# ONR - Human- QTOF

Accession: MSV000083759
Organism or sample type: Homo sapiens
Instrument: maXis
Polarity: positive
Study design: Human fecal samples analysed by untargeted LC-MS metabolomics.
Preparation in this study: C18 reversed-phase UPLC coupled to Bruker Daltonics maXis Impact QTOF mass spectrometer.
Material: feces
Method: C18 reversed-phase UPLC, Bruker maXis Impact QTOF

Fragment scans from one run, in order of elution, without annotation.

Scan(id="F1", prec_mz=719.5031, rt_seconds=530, mass_to_charge=[716.471, 716.973, 717.475, 719.503], y=[2, 1, 1, 100])

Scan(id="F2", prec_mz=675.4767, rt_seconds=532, mass_to_charge=[672.444, 672.947, 673.451, 675.477], y=[1, 1, 1, 100])

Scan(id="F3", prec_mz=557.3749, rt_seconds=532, mass_to_charge=[301.130, 319.142, 320.145, 499.369, 500.374, 557.375], y=[1, 17, 2, 5, 1, 100])

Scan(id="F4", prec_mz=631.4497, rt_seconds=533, mass_to_charge=[375.206, 631.451], y=[1, 100])

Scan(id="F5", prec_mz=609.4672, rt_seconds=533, mass_to_charge=[133.088, 283.268, 284.272, 285.275], y=[2, 100, 21, 2])

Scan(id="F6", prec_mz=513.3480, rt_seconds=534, mass_to_charge=[275.115, 276.118, 455.342, 456.345, 513.349], y=[17, 2, 4, 1, 100])

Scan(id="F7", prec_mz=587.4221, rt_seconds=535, mass_to_charge=[331.178, 587.423], y=[1, 100])

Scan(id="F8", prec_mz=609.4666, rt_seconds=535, mass_to_charge=[133.088, 283.268, 284.272, 606.403, 606.905], y=[2, 100, 21, 3, 2])

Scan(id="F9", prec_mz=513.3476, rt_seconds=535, mass_to_charge=[239.240, 257.104, 257.251, 275.114, 276.118, 455.342, 456.347, 513.348], y=[1, 1, 1, 19, 2, 4, 1, 100])

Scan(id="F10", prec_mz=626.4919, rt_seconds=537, mass_to_charge=[89.061, 133.088, 283.267, 284.270, 375.204, 541.015, 623.040, 624.042], y=[2, 4, 100, 20, 2, 5, 47, 14])

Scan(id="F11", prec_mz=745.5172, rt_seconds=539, mass_to_charge=[283.266, 743.501, 745.517], y=[1, 1, 100])

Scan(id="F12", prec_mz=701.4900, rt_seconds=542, mass_to_charge=[699.473, 701.490], y=[1, 100])

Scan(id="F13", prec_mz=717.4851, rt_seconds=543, mass_to_charge=[491.255, 661.441, 715.466, 717.485], y=[1, 1, 3, 100])

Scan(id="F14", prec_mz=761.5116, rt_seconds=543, mass_to_charge=[133.089, 411.274, 535.281, 758.515, 758.815, 759.019, 759.143, 759.487, 759.987, 761.511], y=[1, 1, 2, 3, 2, 2, 2, 10, 3, 100])

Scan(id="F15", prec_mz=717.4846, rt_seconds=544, mass_to_charge=[491.253, 661.439, 663.414, 715.467, 715.962, 717.484], y=[1, 1, 1, 3, 1, 100])

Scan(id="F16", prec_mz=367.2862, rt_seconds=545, mass_to_charge=[83.087, 135.118, 161.133, 171.117, 181.082, 201.162, 296.333, 339.231, 365.287, 367.286], y=[2, 3, 2, 2, 2, 3, 2, 3, 4, 100])

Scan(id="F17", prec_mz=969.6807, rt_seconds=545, mass_to_charge=[133.088, 386.406, 491.394, 965.582, 966.544, 966.591, 967.516, 967.625, 968.002, 969.681], y=[1, 1, 1, 2, 3, 3, 3, 9, 2, 100])

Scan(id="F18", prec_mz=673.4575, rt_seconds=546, mass_to_charge=[447.224, 671.441, 673.458], y=[1, 2, 100])

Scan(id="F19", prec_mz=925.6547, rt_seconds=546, mass_to_charge=[743.482, 803.502, 862.545, 863.523, 864.526, 865.521, 921.568, 922.570, 923.547, 925.654], y=[2, 3, 1, 7, 4, 1, 3, 5, 41, 100])

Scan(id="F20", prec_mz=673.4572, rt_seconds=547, mass_to_charge=[671.437, 671.936, 673.458], y=[3, 1, 100])

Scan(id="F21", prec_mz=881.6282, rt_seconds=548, mass_to_charge=[819.468, 877.595, 878.595, 879.493, 879.574, 881.627], y=[1, 2, 3, 5, 37, 100])

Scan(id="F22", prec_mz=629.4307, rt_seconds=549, mass_to_charge=[117.092, 175.134, 389.254, 447.298, 457.283, 505.341, 627.412, 629.430], y=[1, 1, 1, 1, 1, 1, 2, 100])

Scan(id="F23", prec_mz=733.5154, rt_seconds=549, mass_to_charge=[615.395, 675.414, 715.118, 729.795, 730.130, 730.469, 730.798, 730.976, 731.472, 733.515], y=[2, 3, 1, 7, 7, 8, 2, 2, 3, 100])

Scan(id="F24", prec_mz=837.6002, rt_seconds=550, mass_to_charge=[657.441, 717.463, 718.464, 775.501, 777.486, 778.489, 833.569, 834.566, 835.546, 837.599], y=[3, 4, 2, 3, 9, 4, 2, 4, 83, 100])

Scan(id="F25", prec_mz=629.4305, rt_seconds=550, mass_to_charge=[117.092, 311.297, 389.256, 447.300, 627.407, 627.908, 629.430], y=[1, 1, 1, 1, 10, 5, 100])

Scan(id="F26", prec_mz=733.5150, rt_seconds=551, mass_to_charge=[615.395, 675.419, 676.421, 712.598, 715.123, 729.796, 730.129, 730.473, 731.485, 733.515], y=[2, 3, 2, 1, 1, 4, 4, 5, 2, 100])

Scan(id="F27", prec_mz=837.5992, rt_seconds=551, mass_to_charge=[657.440, 717.463, 775.501, 777.485, 778.489, 833.568, 834.517, 834.572, 835.544, 837.597], y=[4, 7, 5, 18, 8, 3, 5, 6, 100, 58])

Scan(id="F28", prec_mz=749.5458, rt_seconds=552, mass_to_charge=[357.281, 571.405, 631.426, 689.467, 691.448, 692.449, 746.517, 747.494, 749.545], y=[3, 2, 5, 2, 8, 3, 7, 100, 91])

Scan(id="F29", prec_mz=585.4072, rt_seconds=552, mass_to_charge=[109.102, 133.102, 145.102, 311.297, 582.374, 582.875, 583.380, 583.553, 583.881, 585.404], y=[4, 1, 2, 5, 3, 2, 17, 1, 9, 100])

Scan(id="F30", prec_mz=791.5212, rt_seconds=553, mass_to_charge=[133.087, 227.203, 283.266, 787.528, 787.993, 788.430, 788.522, 789.542, 791.521], y=[1, 1, 1, 1, 1, 1, 3, 15, 100])

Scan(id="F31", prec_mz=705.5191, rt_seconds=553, mass_to_charge=[184.075, 685.432, 685.767, 686.104, 702.492, 703.469, 705.520], y=[1, 1, 1, 1, 5, 9, 100])

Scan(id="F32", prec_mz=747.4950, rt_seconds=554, mass_to_charge=[133.087, 357.283, 571.404, 631.424, 689.465, 691.446, 692.452, 744.497, 745.514, 747.495], y=[1, 1, 1, 2, 1, 3, 1, 1, 9, 100])

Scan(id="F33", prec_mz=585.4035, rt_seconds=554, mass_to_charge=[311.299, 583.380, 583.882, 585.404], y=[3, 63, 37, 100])

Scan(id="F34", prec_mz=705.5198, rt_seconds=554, mass_to_charge=[702.493, 703.468, 705.519], y=[3, 100, 44])

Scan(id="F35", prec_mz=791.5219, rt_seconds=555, mass_to_charge=[227.202, 241.185, 733.485, 787.526, 788.036, 788.422, 788.529, 788.999, 789.541, 791.522], y=[2, 2, 1, 6, 3, 1, 17, 1, 31, 100])

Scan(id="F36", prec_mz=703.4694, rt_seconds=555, mass_to_charge=[700.475, 701.489, 703.469], y=[1, 6, 100])

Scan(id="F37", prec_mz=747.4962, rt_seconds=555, mass_to_charge=[511.384, 571.409, 629.447, 631.425, 689.468, 691.449, 692.451, 744.503, 745.514, 747.495], y=[1, 1, 1, 2, 2, 5, 1, 3, 11, 100])

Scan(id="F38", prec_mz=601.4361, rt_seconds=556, mass_to_charge=[133.087, 311.299, 598.048, 598.388, 598.888, 599.390, 599.890, 601.436], y=[1, 1, 1, 11, 8, 4, 1, 100])

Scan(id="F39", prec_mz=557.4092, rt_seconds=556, mass_to_charge=[89.061, 311.299, 312.303, 554.360, 554.862, 555.381, 555.457, 555.866, 557.409], y=[1, 4, 1, 6, 4, 2, 5, 1, 100])

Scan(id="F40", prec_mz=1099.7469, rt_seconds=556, mass_to_charge=[133.089, 311.299, 1035.607, 1036.606, 1095.621, 1096.057, 1096.627, 1097.631, 1097.714, 1099.745], y=[1, 2, 2, 3, 13, 2, 21, 9, 3, 100])

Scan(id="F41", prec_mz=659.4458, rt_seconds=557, mass_to_charge=[117.093, 175.135, 656.086, 656.423, 657.464, 659.443], y=[1, 1, 1, 1, 5, 100])

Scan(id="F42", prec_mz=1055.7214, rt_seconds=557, mass_to_charge=[311.299, 312.303, 1051.630, 1052.635, 1053.545, 1053.707, 1055.721], y=[2, 1, 1, 1, 1, 10, 100])

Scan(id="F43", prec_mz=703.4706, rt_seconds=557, mass_to_charge=[184.076, 670.466, 670.963, 700.478, 701.490, 703.471], y=[1, 1, 1, 2, 8, 100])

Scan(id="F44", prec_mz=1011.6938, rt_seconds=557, mass_to_charge=[311.299, 312.302, 949.565, 1008.609, 1009.588, 1009.679, 1011.694], y=[1, 1, 1, 1, 6, 15, 100])

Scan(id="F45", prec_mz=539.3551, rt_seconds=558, mass_to_charge=[89.060, 133.087, 142.028, 297.283, 298.287, 311.298, 312.302, 537.380, 537.453, 539.355], y=[1, 1, 1, 1, 1, 12, 3, 1, 1, 100])

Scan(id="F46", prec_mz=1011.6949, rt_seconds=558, mass_to_charge=[311.299, 312.303, 949.565, 1008.610, 1009.589, 1009.679, 1011.695], y=[1, 1, 1, 1, 6, 13, 100])

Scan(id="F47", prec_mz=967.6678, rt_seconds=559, mass_to_charge=[311.299, 312.303, 965.652, 967.668], y=[1, 1, 10, 100])

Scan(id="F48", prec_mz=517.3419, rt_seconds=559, mass_to_charge=[89.061, 133.088, 227.203, 311.299, 312.302, 514.388, 515.392, 517.342], y=[1, 1, 1, 15, 4, 15, 4, 100])

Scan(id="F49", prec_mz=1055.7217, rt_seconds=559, mass_to_charge=[312.302, 923.640, 967.669, 968.668, 1051.635, 1052.640, 1053.553, 1053.624, 1053.710, 1055.721], y=[1, 1, 2, 2, 1, 2, 2, 2, 3, 100])

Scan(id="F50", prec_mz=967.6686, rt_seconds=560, mass_to_charge=[311.299, 312.303, 965.653, 967.668], y=[1, 1, 16, 100])

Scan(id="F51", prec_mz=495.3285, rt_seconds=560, mass_to_charge=[71.086, 89.060, 133.088, 311.299, 312.303, 313.306, 433.330, 475.435, 492.324, 495.329], y=[1, 1, 2, 28, 7, 1, 1, 1, 1, 100])

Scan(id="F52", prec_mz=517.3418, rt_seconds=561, mass_to_charge=[133.092, 283.266, 311.299, 312.303, 333.194, 514.385, 515.373, 517.342], y=[1, 1, 10, 2, 1, 3, 1, 100])

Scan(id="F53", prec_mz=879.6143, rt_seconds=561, mass_to_charge=[311.299, 312.302, 879.615], y=[1, 1, 100])

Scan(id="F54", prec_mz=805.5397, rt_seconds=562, mass_to_charge=[204.089, 311.300, 747.534, 801.544, 802.547, 803.550, 805.539], y=[1, 1, 1, 2, 6, 2, 100])

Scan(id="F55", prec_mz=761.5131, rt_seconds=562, mass_to_charge=[703.506, 758.519, 759.534, 761.513], y=[1, 1, 1, 100])

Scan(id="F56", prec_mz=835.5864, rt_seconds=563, mass_to_charge=[311.299, 312.302, 835.587], y=[1, 1, 100])

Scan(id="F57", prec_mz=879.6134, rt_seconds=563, mass_to_charge=[311.299, 312.303, 877.597, 879.613], y=[1, 1, 8, 100])

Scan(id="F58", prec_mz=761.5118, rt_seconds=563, mass_to_charge=[703.507, 758.520, 759.526, 761.512], y=[1, 2, 1, 100])

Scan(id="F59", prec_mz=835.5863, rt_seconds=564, mass_to_charge=[311.299, 312.303, 833.572, 835.587], y=[1, 1, 1, 100])

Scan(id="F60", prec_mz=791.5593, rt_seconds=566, mass_to_charge=[311.298, 312.302, 791.560], y=[1, 1, 100])

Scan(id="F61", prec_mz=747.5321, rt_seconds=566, mass_to_charge=[747.533, 747.898, 747.993], y=[100, 2, 1])

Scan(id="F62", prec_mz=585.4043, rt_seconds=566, mass_to_charge=[319.141, 320.144, 527.398, 528.402, 585.404], y=[14, 2, 4, 1, 100])

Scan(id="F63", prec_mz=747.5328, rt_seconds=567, mass_to_charge=[312.301, 747.533], y=[1, 100])

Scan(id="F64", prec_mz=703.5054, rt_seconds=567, mass_to_charge=[703.506, 703.861, 703.953], y=[100, 2, 1])

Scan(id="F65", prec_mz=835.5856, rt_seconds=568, mass_to_charge=[833.570, 835.585], y=[100, 96])

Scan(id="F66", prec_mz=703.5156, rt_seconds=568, mass_to_charge=[419.237, 699.995, 700.495, 703.517], y=[1, 1, 1, 100])

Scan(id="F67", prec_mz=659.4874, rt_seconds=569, mass_to_charge=[659.488, 659.831, 659.921], y=[100, 1, 1])

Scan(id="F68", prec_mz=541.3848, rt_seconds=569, mass_to_charge=[275.117, 276.121, 483.379, 484.382, 541.385], y=[14, 2, 3, 1, 100])

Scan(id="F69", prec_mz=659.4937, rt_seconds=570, mass_to_charge=[375.212, 659.495], y=[1, 100])

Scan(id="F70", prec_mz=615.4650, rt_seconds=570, mass_to_charge=[615.466, 615.797, 615.884], y=[100, 1, 1])

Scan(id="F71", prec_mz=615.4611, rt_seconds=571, mass_to_charge=[331.182, 615.462], y=[1, 100])

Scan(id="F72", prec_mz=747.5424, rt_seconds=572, mass_to_charge=[745.528, 747.539], y=[100, 23])

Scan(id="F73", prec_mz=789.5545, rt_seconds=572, mass_to_charge=[171.143, 227.207, 789.555], y=[1, 1, 100])

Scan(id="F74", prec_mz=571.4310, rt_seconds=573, mass_to_charge=[287.153, 571.432], y=[1, 100])

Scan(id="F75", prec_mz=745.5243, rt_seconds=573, mass_to_charge=[745.524], y=[100])

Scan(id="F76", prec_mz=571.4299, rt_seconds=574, mass_to_charge=[287.153, 571.431], y=[1, 100])

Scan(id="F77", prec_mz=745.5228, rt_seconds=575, mass_to_charge=[745.523], y=[100])

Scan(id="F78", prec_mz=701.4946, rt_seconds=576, mass_to_charge=[699.486, 699.991, 701.495], y=[1, 1, 100])

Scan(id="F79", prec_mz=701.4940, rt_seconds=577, mass_to_charge=[699.487, 699.988, 701.494], y=[1, 1, 100])

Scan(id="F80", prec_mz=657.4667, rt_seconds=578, mass_to_charge=[655.449, 657.467], y=[1, 100])

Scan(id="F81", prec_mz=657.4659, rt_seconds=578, mass_to_charge=[657.466, 657.807], y=[100, 1])

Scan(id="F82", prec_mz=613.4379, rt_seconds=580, mass_to_charge=[611.421, 613.438], y=[2, 100])

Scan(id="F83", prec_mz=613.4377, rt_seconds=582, mass_to_charge=[611.421, 613.438], y=[1, 100])

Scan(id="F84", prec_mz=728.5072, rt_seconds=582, mass_to_charge=[117.092, 175.138, 414.304, 725.487, 728.507], y=[1, 1, 1, 1, 100])

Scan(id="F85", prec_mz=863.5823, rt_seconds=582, mass_to_charge=[685.469, 745.499, 746.504, 803.538, 805.518, 806.526, 859.589, 860.587, 861.597, 863.582], y=[1, 2, 1, 1, 4, 2, 2, 3, 3, 100])

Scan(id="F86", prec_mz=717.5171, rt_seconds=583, mass_to_charge=[117.093, 175.135, 186.126, 233.178, 291.221, 313.202, 696.602, 714.527, 715.504, 717.522], y=[47, 45, 9, 19, 9, 10, 11, 10, 32, 100])

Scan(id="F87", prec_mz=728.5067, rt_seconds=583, mass_to_charge=[117.092, 175.134, 414.304, 725.486, 726.485, 728.506], y=[1, 1, 1, 1, 1, 100])

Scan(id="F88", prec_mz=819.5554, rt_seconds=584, mass_to_charge=[311.300, 815.561, 816.566, 817.572, 819.555], y=[1, 1, 2, 3, 100])

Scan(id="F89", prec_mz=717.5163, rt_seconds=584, mass_to_charge=[117.092, 175.135, 233.178, 313.204, 389.255, 429.290, 696.600, 714.535, 715.509, 717.522], y=[41, 24, 16, 7, 9, 6, 10, 7, 23, 100])

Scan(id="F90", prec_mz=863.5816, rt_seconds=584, mass_to_charge=[685.476, 745.494, 746.500, 803.539, 805.519, 806.527, 859.585, 860.589, 861.600, 863.581], y=[1, 2, 1, 2, 4, 2, 3, 4, 14, 100])

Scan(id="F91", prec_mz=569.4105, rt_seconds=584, mass_to_charge=[567.395, 569.410], y=[1, 100])

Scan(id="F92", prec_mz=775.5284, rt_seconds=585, mass_to_charge=[719.479, 772.537, 773.548, 775.528], y=[1, 1, 2, 100])

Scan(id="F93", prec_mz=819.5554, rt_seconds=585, mass_to_charge=[311.299, 815.559, 816.562, 817.575, 819.555], y=[1, 1, 2, 10, 100])

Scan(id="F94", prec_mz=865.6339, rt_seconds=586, mass_to_charge=[283.267, 685.477, 745.496, 803.535, 805.520, 806.523, 861.602, 862.602, 863.578, 865.634], y=[1, 1, 2, 1, 4, 2, 2, 4, 21, 100])

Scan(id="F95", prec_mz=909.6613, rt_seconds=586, mass_to_charge=[817.541, 831.560, 832.557, 846.561, 847.565, 905.623, 906.579, 907.079, 907.590, 909.660], y=[1, 1, 1, 1, 1, 3, 7, 1, 7, 100])

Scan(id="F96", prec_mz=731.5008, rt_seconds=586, mass_to_charge=[339.272, 414.304, 415.309, 728.000, 728.505, 729.007, 729.510, 731.501], y=[1, 2, 1, 1, 20, 16, 9, 100])

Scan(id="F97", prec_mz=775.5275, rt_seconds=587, mass_to_charge=[719.482, 772.537, 773.548, 775.527], y=[1, 1, 7, 100])

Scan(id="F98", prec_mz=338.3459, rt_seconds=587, mass_to_charge=[83.087, 95.087, 97.066, 97.102, 107.087, 114.093, 121.102, 135.119, 149.133, 338.346], y=[96, 76, 61, 95, 57, 71, 88, 100, 83, 73])

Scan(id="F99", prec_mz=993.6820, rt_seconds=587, mass_to_charge=[199.172, 200.175, 227.204, 228.208, 931.589, 991.610, 993.682], y=[1, 1, 1, 1, 1, 7, 100])

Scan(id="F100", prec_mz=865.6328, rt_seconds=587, mass_to_charge=[685.470, 745.493, 787.530, 803.538, 805.516, 806.519, 861.601, 862.601, 863.565, 865.633], y=[1, 2, 2, 1, 4, 2, 2, 5, 10, 100])
